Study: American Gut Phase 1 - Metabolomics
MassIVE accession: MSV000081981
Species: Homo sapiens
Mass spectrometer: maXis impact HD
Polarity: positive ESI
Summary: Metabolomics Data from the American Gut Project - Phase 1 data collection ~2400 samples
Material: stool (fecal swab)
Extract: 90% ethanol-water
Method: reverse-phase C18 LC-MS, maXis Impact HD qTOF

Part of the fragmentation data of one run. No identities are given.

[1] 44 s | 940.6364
"MZ","Intensity"
"314.9645","31"
"315.9649","4"
"318.9612","6"
"360.9650","11"
"626.7463","5"
"633.7503","100"
"634.2520","21"
"644.7559","8"

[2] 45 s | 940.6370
"MZ","Intensity"
"314.9625","29"
"315.9668","5"
"318.9618","10"
"360.9680","18"
"480.8309","4"
"633.7495","100"
"634.2510","29"
"634.7565","11"
"644.7554","7"

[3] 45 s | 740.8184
"MZ","Intensity"
"86.0950","18"
"132.1011","51"
"166.8682","4"
"192.0500","4"
"233.0571","47"
"234.0596","9"
"314.9620","18"
"360.9673","100"
"361.9730","17"
"487.8811","7"
"614.7767","17"
"632.7928","10"
"644.7546","12"
"716.7472","4"

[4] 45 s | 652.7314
"MZ","Intensity"
"148.0401","8"
"214.1144","8"
"233.0572","78"
"234.0268","6"
"234.0609","31"
"280.0379","6"
"286.9648","5"
"300.9463","9"
"347.1006","10"
"347.1374","14"
"360.9659","48"
"366.6796","7"
"404.8479","6"
"475.3965","12"
"487.8735","6"
"506.8394","8"
"561.3565","11"
"614.7742","20"
"622.0475","12"
"649.2480","9"
"652.7303","100"

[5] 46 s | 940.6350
"MZ","Intensity"
"192.0519","6"
"233.0542","5"
"314.9622","35"
"317.9493","4"
"318.9557","6"
"360.9690","17"
"361.9767","5"
"486.8614","4"
"608.7330","8"
"626.7460","7"
"633.7510","100"
"634.2506","25"
"634.7498","7"
"644.7540","8"

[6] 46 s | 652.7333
"MZ","Intensity"
"149.0440","6"
"189.0599","5"
"206.0987","10"
"207.0379","6"
"219.0392","9"
"221.1249","8"
"233.0534","46"
"234.0629","6"
"251.0164","6"
"314.9684","8"
"316.9744","5"
"318.9590","5"
"340.9350","6"
"343.6724","6"
"360.9659","74"
"361.9742","13"
"363.9039","5"
"472.2188","6"
"487.8680","6"
"614.7764","8"
"652.7321","100"

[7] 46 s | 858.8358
"MZ","Intensity"
"116.0652","4"
"126.0113","15"
"127.0402","4"
"127.9871","4"
"165.0264","7"
"171.1125","5"
"227.1029","23"
"229.1177","6"
"241.1176","8"
"242.0827","4"
"242.1191","8"
"243.0946","5"
"245.0720","100"
"246.0736","15"
"247.1260","14"
"248.0161","4"
"248.0663","5"
"248.1286","4"
"360.9665","12"
"614.7839","7"
"634.7788","4"
"669.8094","5"

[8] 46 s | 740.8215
"MZ","Intensity"
"86.0953","30"
"132.1011","74"
"192.0517","10"
"233.0560","60"
"234.0575","12"
"314.9633","17"
"318.9599","7"
"360.9655","100"
"361.9713","10"
"487.8775","7"
"614.7844","19"
"615.8276","4"
"632.7875","11"
"670.7169","4"
"716.7344","5"

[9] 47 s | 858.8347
"MZ","Intensity"
"126.0118","17"
"227.0614","4"
"227.1021","10"
"245.0702","100"
"245.1144","16"
"246.0736","11"
"247.0654","6"
"247.1290","38"
"636.7584","7"

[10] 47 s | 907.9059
"MZ","Intensity"
"124.0720","6"
"138.0556","11"
"156.0560","5"
"168.0644","5"
"181.0678","7"
"211.1164","5"
"212.1273","5"
"230.1394","16"
"233.0630","4"
"239.1576","4"
"240.1210","6"
"248.1483","8"
"255.1715","4"
"258.1401","6"
"259.1241","7"
"262.0772","5"
"276.1083","35"
"276.1429","100"
"279.1036","4"
"283.9387","7"
"292.1011","5"
"294.0595","6"
"294.1165","41"
"294.1538","37"
"295.1322","6"
"295.1604","13"
"296.1324","30"
"296.1661","5"
"296.2093","6"
"297.1318","5"
"299.0331","6"
"360.9641","5"
"632.7506","4"
"636.7401","5"
"689.7971","4"
"780.7430","4"

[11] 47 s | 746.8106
"MZ","Intensity"
"86.0951","27"
"121.0636","87"
"132.1015","100"
"133.1040","10"
"138.0901","43"
"233.0559","22"
"314.9618","10"
"360.9668","55"
"361.9682","6"
"487.8718","4"
"614.7839","10"
"632.7900","9"

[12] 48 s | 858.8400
"MZ","Intensity"
"126.0118","14"
"245.0700","100"
"245.1134","14"
"246.0715","19"
"247.0430","5"
"247.0686","6"
"247.1265","21"
"360.9654","5"

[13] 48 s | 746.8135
"MZ","Intensity"
"86.0957","19"
"121.0638","47"
"132.0767","5"
"132.1010","100"
"133.1049","8"
"138.0907","37"
"192.0531","5"
"233.0552","26"
"314.9637","7"
"360.9672","47"
"361.9713","8"
"487.8633","4"
"614.7767","8"

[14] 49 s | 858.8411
"MZ","Intensity"
"126.0116","14"
"227.0576","7"
"227.1029","9"
"241.1226","6"
"245.0684","100"
"245.1134","10"
"246.0745","13"
"247.0577","7"
"247.1277","34"
"360.9662","8"
"636.7485","4"

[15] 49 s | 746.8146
"MZ","Intensity"
"86.0953","19"
"121.0641","28"
"132.1014","100"
"133.1043","9"
"138.0907","15"
"192.0506","6"
"233.0554","37"
"234.0560","8"
"314.9561","4"
"360.9668","78"
"361.9715","11"
"487.8813","5"
"614.7772","12"
"632.7850","10"

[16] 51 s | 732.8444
"MZ","Intensity"
"84.0786","6"
"118.0866","65"
"120.0667","7"
"159.1132","9"
"192.0515","13"
"193.0583","13"
"204.9678","8"
"217.1519","8"
"233.0565","63"
"234.0606","6"
"306.9877","7"
"314.9681","12"
"340.9633","11"
"360.9683","100"
"361.0889","8"
"366.1847","10"
"367.8778","7"
"417.8905","7"
"431.8877","26"
"433.9039","15"
"486.8660","9"
"487.8658","17"
"488.8757","7"
"534.8572","7"
"559.7875","6"
"578.7921","8"
"604.7473","8"
"604.7973","19"
"605.0182","8"
"614.7717","47"
"615.7671","6"
"632.7965","19"
"635.2440","10"
"635.7683","8"
"673.8262","6"
"676.2109","6"

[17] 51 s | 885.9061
"MZ","Intensity"
"114.0347","4"
"153.0363","5"
"157.1069","7"
"189.0735","7"
"212.1022","17"
"229.1265","9"
"242.1186","6"
"271.1434","5"
"272.1342","100"
"272.2240","5"
"274.1505","5"
"274.1956","4"
"276.0566","6"
"300.1718","5"
"360.9665","10"
"361.9633","4"
"438.9004","4"
"632.7845","6"

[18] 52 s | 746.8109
"MZ","Intensity"
"86.0965","16"
"121.0643","7"
"132.0759","7"
"132.1002","70"
"133.1050","6"
"138.0905","6"
"192.0534","11"
"233.0565","36"
"234.0580","11"
"314.9586","14"
"360.9675","100"
"361.9702","16"
"487.8837","8"
"614.7774","19"
"626.7458","4"
"632.7856","14"
"716.7427","7"

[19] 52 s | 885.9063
"MZ","Intensity"
"103.1229","5"
"156.0659","4"
"179.8041","10"
"212.1008","18"
"220.1056","6"
"222.8078","5"
"226.2704","5"
"229.1255","4"
"233.0546","4"
"242.1097","5"
"254.1054","4"
"255.1276","6"
"271.1274","6"
"272.1351","100"
"273.1327","7"
"274.1425","4"
"276.1056","5"
"276.1624","4"
"301.1599","4"
"360.9700","11"
"391.1746","5"
"432.2532","4"
"498.8524","6"
"546.3121","4"
"636.7524","5"
"644.7752","4"
"756.8165","5"

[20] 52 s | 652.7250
"MZ","Intensity"
"148.0359","6"
"148.0629","7"
"161.0651","6"
"181.0654","4"
"187.0449","4"
"192.0530","7"
"233.0534","28"
"238.9931","5"
"272.1144","4"
"283.7666","10"
"314.9628","8"
"319.9393","4"
"340.9402","4"
"345.9385","4"
"360.9656","40"
"419.0115","6"
"419.9977","5"
"493.8266","5"
"514.3359","9"
"559.8228","5"
"578.7889","4"
"614.8081","5"
"626.7451","3"
"633.7474","5"
"636.7651","5"
"652.7327","100"

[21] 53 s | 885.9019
"MZ","Intensity"
"115.0795","6"
"159.0747","5"
"166.0935","9"
"169.0853","6"
"209.0480","6"
"211.1490","5"
"212.1032","20"
"213.1037","10"
"219.0391","5"
"227.0623","4"
"229.1252","5"
"230.0581","7"
"258.0829","4"
"259.1382","4"
"268.0989","7"
"269.1165","5"
"270.1109","4"
"270.1493","8"
"271.1306","7"
"271.1849","5"
"272.0687","4"
"272.1353","100"
"273.1449","11"
"274.1279","10"
"275.1242","8"
"276.1620","5"
"360.9605","7"
"433.2646","5"
"438.8056","5"
"534.2775","5"
"577.5272","4"
"581.0295","5"
"614.7666","5"
"628.7677","5"
"631.8012","5"
"636.7673","8"

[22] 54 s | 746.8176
"MZ","Intensity"
"86.0961","12"
"121.0634","6"
"132.1009","69"
"233.0553","36"
"234.0596","6"
"314.9610","13"
"360.9674","100"
"361.9659","7"
"487.8737","18"
"614.7795","22"
"615.7764","5"
"632.7846","14"
"644.7465","6"

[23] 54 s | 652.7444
"MZ","Intensity"
"172.0643","14"
"192.0367","7"
"233.0560","65"
"234.0590","13"
"235.0579","19"
"275.9165","13"
"314.9602","23"
"315.9648","7"
"343.1314","21"
"349.1078","12"
"360.9684","100"
"361.9689","7"
"412.9168","8"
"455.9955","7"
"480.9852","8"
"486.8761","7"
"514.3274","23"
"518.3499","9"
"588.7741","10"
"614.7728","39"
"622.0300","9"
"632.7682","7"
"633.7667","8"
"644.7577","7"

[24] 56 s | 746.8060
"MZ","Intensity"
"86.0931","4"
"132.1014","29"
"192.0563","6"
"233.0538","36"
"234.0565","9"
"314.9615","7"
"360.9681","100"
"361.9713","15"
"487.8764","6"
"614.7689","11"
"632.7880","12"
"644.7429","6"

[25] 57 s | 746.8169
"MZ","Intensity"
"86.0957","4"
"121.0629","5"
"132.0747","6"
"132.1011","51"
"233.0571","36"
"314.9629","17"
"318.9576","7"
"360.9665","100"
"361.9701","14"
"362.9699","5"
"487.8735","9"
"614.7784","20"
"632.7870","21"
"633.7932","5"
"644.7606","7"
"716.7368","9"

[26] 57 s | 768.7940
"MZ","Intensity"
"153.0689","4"
"159.1486","30"
"312.1594","4"
"360.9710","8"
"636.6777","6"
"636.7584","100"
"637.7626","16"

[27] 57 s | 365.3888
"MZ","Intensity"
"141.0056","6"
"144.0686","8"
"158.0977","5"
"166.8654","81"
"182.8382","6"
"187.0487","8"
"189.0652","11"
"196.9651","10"
"202.0038","6"
"204.0127","6"
"207.8909","5"
"212.1018","7"
"217.9764","12"
"218.1007","7"
"239.9071","7"
"262.0863","6"
"281.9182","6"
"289.9262","7"
"302.0206","10"
"312.9149","7"
"313.9514","7"
"314.9673","19"
"318.0564","6"
"324.8643","5"
"326.8568","5"
"332.8687","7"
"337.1919","6"
"340.9621","6"
"344.8776","58"
"345.3714","7"
"349.9194","6"
"350.1915","5"
"353.8811","100"
"354.3820","14"
"358.9578","9"
"362.8784","12"

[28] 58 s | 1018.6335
"MZ","Intensity"
"147.0670","7"
"182.8347","5"
"230.1235","6"
"233.0564","21"
"274.9699","6"
"275.3111","5"
"277.9539","100"
"278.9571","14"
"360.9670","61"
"361.9765","10"
"365.1960","5"
"390.9114","4"
"404.8428","6"
"404.8637","8"
"406.9675","6"
"442.8649","4"
"472.8812","4"
"486.8620","7"
"488.8192","5"
"544.7981","4"
"614.7745","15"
"632.7847","10"
"633.7426","30"
"634.2615","5"
"634.7414","5"
"637.7592","7"
"642.7429","5"
"669.7130","4"
"715.3855","4"
"893.6941","5"

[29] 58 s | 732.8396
"MZ","Intensity"
"118.0838","33"
"119.0822","5"
"189.0333","4"
"212.8987","4"
"219.0417","6"
"220.9989","6"
"232.2005","5"
"233.0540","46"
"234.0581","8"
"235.0587","4"
"278.9978","5"
"286.9706","8"
"292.9691","6"
"305.0316","5"
"314.9609","20"
"315.9720","9"
"317.8917","4"
"318.9496","7"
"360.9669","100"
"361.0289","4"
"361.9722","14"
"368.8758","6"
"422.4850","6"
"431.8920","21"
"446.9038","4"
"487.8605","6"
"604.7980","5"
"614.7730","20"
"627.7780","6"
"628.1848","5"
"632.7899","10"
"633.7644","5"
"637.7604","8"
"730.7386","4"

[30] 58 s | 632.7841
"MZ","Intensity"
"192.0523","7"
"233.0552","41"
"234.0596","5"
"318.9576","6"
"360.9674","100"
"361.9706","14"
"487.8722","11"
"614.7758","15"
"632.7861","10"

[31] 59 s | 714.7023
"MZ","Intensity"
"86.0950","7"
"103.1214","9"
"104.0705","7"
"160.0611","7"
"174.0515","6"
"187.0529","6"
"189.0703","22"
"190.0675","7"
"192.0528","15"
"233.0578","23"
"234.0545","10"
"263.0259","8"
"272.9602","7"
"272.9924","7"
"314.9635","51"
"315.0115","6"
"360.9669","100"
"361.9676","12"
"372.8718","6"
"373.9119","6"
"416.8836","8"
"434.9274","14"
"517.8405","9"
"541.7999","7"
"559.7960","27"
"562.8083","9"
"587.7925","22"
"614.7281","6"
"614.7824","10"
"626.7366","13"
"632.7914","14"
"634.2647","7"
"644.7592","38"
"670.7388","13"
"695.7402","9"
"698.7072","11"

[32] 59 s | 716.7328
"MZ","Intensity"
"100.0753","11"
"102.1310","9"
"106.0506","20"
"165.8594","8"
"180.8524","10"
"187.0523","13"
"189.0650","16"
"190.0722","16"
"233.0536","22"
"234.0552","12"
"244.0148","9"
"249.1029","8"
"264.0172","8"
"314.9621","23"
"358.9486","9"
"360.9712","100"
"361.9692","22"
"408.4871","10"
"432.8971","10"
"434.9116","15"
"442.8841","9"
"554.8099","9"
"558.8066","9"
"559.8056","66"
"582.8493","9"
"587.7955","48"
"588.7861","8"
"605.8002","9"
"614.7797","27"
"626.7285","10"
"632.7930","19"
"644.7639","26"
"670.7342","9"
"672.7493","11"
"697.7269","8"
"698.6232","8"

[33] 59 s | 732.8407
"MZ","Intensity"
"117.0735","11"
"118.0842","48"
"122.0974","9"
"148.0390","8"
"160.0556","8"
"169.0992","9"
"182.9338","8"
"187.0523","16"
"192.0543","19"
"204.0217","8"
"219.0465","9"
"228.0419","8"
"233.0536","22"
"234.0610","7"
"246.0083","8"
"247.1420","10"
"271.9308","12"
"273.0043","10"
"302.9995","8"
"314.9615","18"
"318.9614","19"
"340.9345","8"
"358.8940","9"
"360.9653","100"
"361.9717","40"
"387.9042","14"
"413.8746","8"
"431.8955","26"
"487.8759","18"
"514.7891","15"
"526.7830","8"
"554.7861","9"
"614.7732","31"
"632.7814","36"
"633.7869","18"
"730.7405","8"

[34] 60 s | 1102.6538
"MZ","Intensity"
"103.1234","7"
"188.0531","6"
"193.0635","7"
"211.0616","6"
"233.0516","9"
"234.0609","5"
"235.0691","100"
"236.0743","12"
"237.9714","9"
"359.1457","6"
"360.1636","5"
"360.9633","62"
"361.9825","8"
"487.8759","7"
"488.2291","9"
"488.8794","36"
"489.8730","7"
"493.0182","7"
"499.8339","6"
"608.8060","5"
"614.7695","7"
"632.7993","12"

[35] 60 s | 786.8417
"MZ","Intensity"
"121.0109","6"
"133.0784","8"
"154.0461","6"
"166.0524","7"
"169.1038","12"
"170.1210","8"
"172.1050","12"
"173.0769","29"
"173.1312","7"
"174.0741","6"
"174.0984","8"
"175.0480","9"
"175.1179","9"
"213.1164","7"
"227.0044","6"
"233.0564","8"
"234.0645","13"
"245.9455","7"
"314.9312","11"
"314.9600","7"
"336.2180","6"
"337.2291","12"
"348.1726","7"
"358.9502","7"
"360.9743","33"
"428.4261","9"
"499.7544","7"
"614.7797","11"
"622.9277","7"
"633.7560","9"
"634.7733","6"
"636.7571","100"
"637.7643","8"
"637.7953","9"
"638.4583","8"
"784.7824","13"

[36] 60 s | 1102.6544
"MZ","Intensity"
"80.9150","10"
"193.0612","8"
"233.0528","32"
"235.0729","98"
"236.0744","6"
"253.0804","6"
"272.9489","7"
"273.1951","6"
"277.9595","11"
"300.0930","7"
"318.9562","10"
"360.1511","8"
"360.9084","6"
"360.9687","100"
"361.9798","19"
"373.2130","11"
"487.8927","10"
"488.8770","56"
"489.8659","13"
"609.7704","9"
"614.7720","36"
"632.7842","14"
"754.2543","7"
"940.5420","5"

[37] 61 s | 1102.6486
"MZ","Intensity"
"215.0423","5"
"233.0513","16"
"235.0737","100"
"236.0753","32"
"284.0985","6"
"326.0792","5"
"360.2661","6"
"360.9651","77"
"361.1473","5"
"361.9715","22"
"370.0464","7"
"374.1914","4"
"400.0411","5"
"467.2841","5"
"484.2097","5"
"487.8711","11"
"488.8861","38"
"489.8741","5"
"490.0696","6"
"490.2517","6"
"490.4817","7"
"491.8966","9"
"493.4439","7"
"572.7561","5"
"614.7786","12"
"632.7847","32"
"746.2156","12"
"795.1113","12"
"801.8891","5"
"1050.6276","5"

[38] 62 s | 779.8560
"MZ","Intensity"
"120.0799","38"
"166.0860","100"
"167.0898","15"
"233.0541","5"
"360.9686","10"
"614.7852","5"

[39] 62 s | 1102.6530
"MZ","Intensity"
"155.0411","6"
"233.0571","38"
"234.0522","7"
"235.0704","100"
"236.0777","27"
"272.9465","6"
"318.9629","4"
"347.0522","5"
"360.9703","64"
"361.1368","9"
"361.9679","29"
"362.1400","6"
"373.1916","11"
"430.4420","9"
"440.3464","5"
"486.4381","10"
"488.8804","54"
"489.8751","5"
"516.8487","7"
"554.7571","5"
"614.6483","7"
"614.7754","30"
"632.7062","5"
"637.7743","5"
"788.7994","6"
"795.3406","5"
"981.7480","6"

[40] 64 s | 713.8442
"MZ","Intensity"
"100.0745","100"
"101.0776","9"
"102.0764","4"
"187.0520","4"
"188.0573","4"
"189.0680","6"
"233.0534","17"
"314.9623","16"
"360.9671","42"
"434.9066","5"
"559.8019","11"
"587.8005","16"
"614.7767","10"
"632.7838","7"
"644.7576","8"
